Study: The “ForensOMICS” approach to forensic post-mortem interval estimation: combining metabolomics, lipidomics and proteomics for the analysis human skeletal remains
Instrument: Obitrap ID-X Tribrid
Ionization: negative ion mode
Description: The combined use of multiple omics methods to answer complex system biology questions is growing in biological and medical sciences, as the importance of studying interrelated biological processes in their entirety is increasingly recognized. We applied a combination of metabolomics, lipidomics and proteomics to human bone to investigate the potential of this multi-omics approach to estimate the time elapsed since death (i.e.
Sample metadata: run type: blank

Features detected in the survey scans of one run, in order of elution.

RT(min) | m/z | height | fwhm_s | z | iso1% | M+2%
9.10 | 607.324 | 2.7e4 | 9 | - | - | -
9.10 | 831.653 | 2.1e4 | 3 | - | - | -
9.11 | 605.335 | 2.5e4 | 7 | - | - | -
9.11 | 1103.876 | 2.4e4 | 11 | - | - | -
9.11 | 941.594 | 2.2e4 | 6 | - | - | -
9.12 | 963.634 | 2.2e4 | 5 | - | - | -
9.13 | 871.633 | 2.3e4 | 4 | - | - | -
9.13 | 937.699 | 2.1e4 | 6 | - | - | -
9.13 | 850.815 | 2.1e4 | 6 | - | - | -
9.13 | 440.284 | 3.9e4 | 5 | - | - | -
9.13 | 594.841 | 2.8e4 | 5 | - | - | -
9.13 | 625.260 | 2.4e4 | 2 | - | - | -
9.14 | 876.612 | 2.8e4 | 20 | - | - | -
9.14 | 574.847 | 2.5e4 | 35 | - | - | -
9.14 | 908.641 | 2.2e4 | 3 | - | - | -
9.15 | 758.463 | 2.3e4 | 14 | - | - | -
9.15 | 752.501 | 2.6e4 | 22 | - | - | -
9.15 | 834.565 | 2.4e4 | 5 | - | - | -
9.15 | 469.127 | 2.4e4 | 35 | - | - | -
9.15 | 844.413 | 2.3e4 | 3 | - | - | -
9.15 | 523.236 | 2.2e4 | 13 | - | - | -
9.15 | 703.444 | 2.0e4 | 3 | - | - | -
9.15 | 992.637 | 2.8e4 | 11 | - | - | -
9.15 | 508.874 | 2.3e4 | 15 | - | - | -
9.15 | 718.364 | 2.3e4 | 2 | - | - | -
9.15 | 1086.747 | 2.3e4 | 5 | - | - | -
9.15 | 847.668 | 2.2e4 | 5 | 1 | 76 | -
9.15 | 391.895 | 2.1e4 | 4 | - | - | -
9.15 | 454.848 | 2.0e4 | 8 | - | - | -
9.16 | 988.696 | 3.3e4 | 16 | - | - | -
9.16 | 922.589 | 2.7e4 | 2 | - | - | -
9.16 | 772.374 | 2.3e4 | 16 | - | - | -
9.16 | 767.576 | 2.2e4 | 5 | - | - | -
9.16 | 823.446 | 2.2e4 | 2 | - | - | -
9.16 | 947.650 | 2.1e4 | 3 | - | - | -
9.16 | 833.451 | 3.2e4 | 17 | - | - | -
9.16 | 697.408 | 2.4e4 | 4 | - | - | -
9.16 | 447.216 | 2.3e4 | 4 | - | - | -
9.16 | 458.863 | 2.1e4 | 1 | - | - | -
9.17 | 980.675 | 2.2e4 | 3 | - | - | -
9.17 | 1061.829 | 3.3e4 | 6 | - | - | -
9.17 | 454.925 | 2.0e4 | 3 | - | - | -
9.17 | 625.260 | 2.0e4 | 4 | - | - | -
9.18 | 440.887 | 2.2e4 | 24 | - | - | -
9.18 | 811.494 | 3.2e4 | 8 | - | - | -
9.18 | 662.836 | 2.3e4 | 5 | - | - | -
9.18 | 594.852 | 2.1e4 | 1 | - | - | -
9.18 | 634.888 | 2.1e4 | 10 | - | - | -
9.18 | 511.883 | 2.0e4 | 4 | - | - | -
9.18 | 899.547 | 2.0e4 | 3 | - | - | -
9.18 | 941.592 | 2.9e4 | 2 | - | - | -
9.19 | 630.809 | 2.3e4 | 13 | - | - | -
9.19 | 694.538 | 3.8e4 | 30 | - | - | -
9.19 | 1119.881 | 2.9e4 | 3 | - | - | -
9.19 | 703.443 | 2.6e4 | 3 | - | - | -
9.19 | 413.266 | 2.5e4 | 15 | - | - | -
9.19 | 715.413 | 2.3e4 | 4 | - | - | -
9.19 | 656.816 | 2.1e4 | 2 | - | - | -
9.20 | 879.553 | 2.5e4 | 12 | - | - | -
9.20 | 747.597 | 2.2e4 | 11 | - | - | -
9.20 | 852.603 | 2.9e4 | 20 | - | - | -
9.20 | 832.528 | 2.8e4 | 2 | - | - | -
9.20 | 601.376 | 2.4e4 | 29 | - | - | -
9.21 | 992.636 | 2.8e4 | 7 | - | - | -
9.21 | 488.888 | 2.7e4 | 12 | - | - | -
9.21 | 853.605 | 2.5e4 | 2 | - | - | -
9.21 | 720.789 | 2.5e4 | 1 | - | - | -
9.21 | 850.816 | 2.2e4 | 3 | - | - | -
9.21 | 871.632 | 2.2e4 | 3 | - | - | -
9.21 | 896.653 | 2.3e4 | 8 | - | - | -
9.21 | 661.398 | 2.1e4 | 4 | - | - | -
9.22 | 522.835 | 2.2e4 | 16 | - | - | -
9.22 | 813.509 | 2.0e4 | 3 | - | - | -
9.22 | 794.555 | 2.5e4 | 5 | - | - | -
9.22 | 998.686 | 2.3e4 | 7 | - | - | -
9.23 | 438.872 | 2.1e4 | 4 | - | - | -
9.23 | 637.322 | 2.3e4 | 1 | - | - | -
9.23 | 1077.834 | 2.0e4 | 5 | - | - | -
9.24 | 1103.875 | 2.7e4 | 5 | - | - | -
9.24 | 422.834 | 2.3e4 | 11 | - | - | -
9.24 | 853.605 | 2.2e4 | 2 | - | - | -
9.24 | 788.779 | 2.1e4 | 4 | - | - | -
9.24 | 917.675 | 2.0e4 | 4 | - | - | -
9.24 | 797.398 | 2.5e4 | 7 | - | - | -
9.24 | 535.284 | 2.4e4 | 7 | - | - | -
9.24 | 644.848 | 2.2e4 | 11 | - | - | -
9.24 | 844.413 | 2.0e4 | 5 | - | - | -
9.25 | 947.649 | 3.0e4 | 4 | - | - | -
9.25 | 377.294 | 2.4e4 | 2 | - | - | -
9.25 | 473.253 | 2.4e4 | 19 | - | - | -
9.25 | 687.429 | 2.0e4 | 2 | - | - | -
9.25 | 583.213 | 2.1e4 | 16 | - | - | -
9.26 | 957.647 | 3.0e4 | 3 | - | - | -
9.26 | 717.565 | 2.5e4 | 6 | - | - | -
9.26 | 685.340 | 2.3e4 | 11 | - | - | -
9.26 | 799.504 | 2.2e4 | 6 | - | - | -
9.26 | 963.634 | 2.6e4 | 3 | - | - | -
9.26 | 700.411 | 2.1e4 | 11 | - | - | -
9.26 | 1120.885 | 2.1e4 | 4 | - | - | -
9.26 | 886.461 | 3.5e4 | 6 | - | - | -
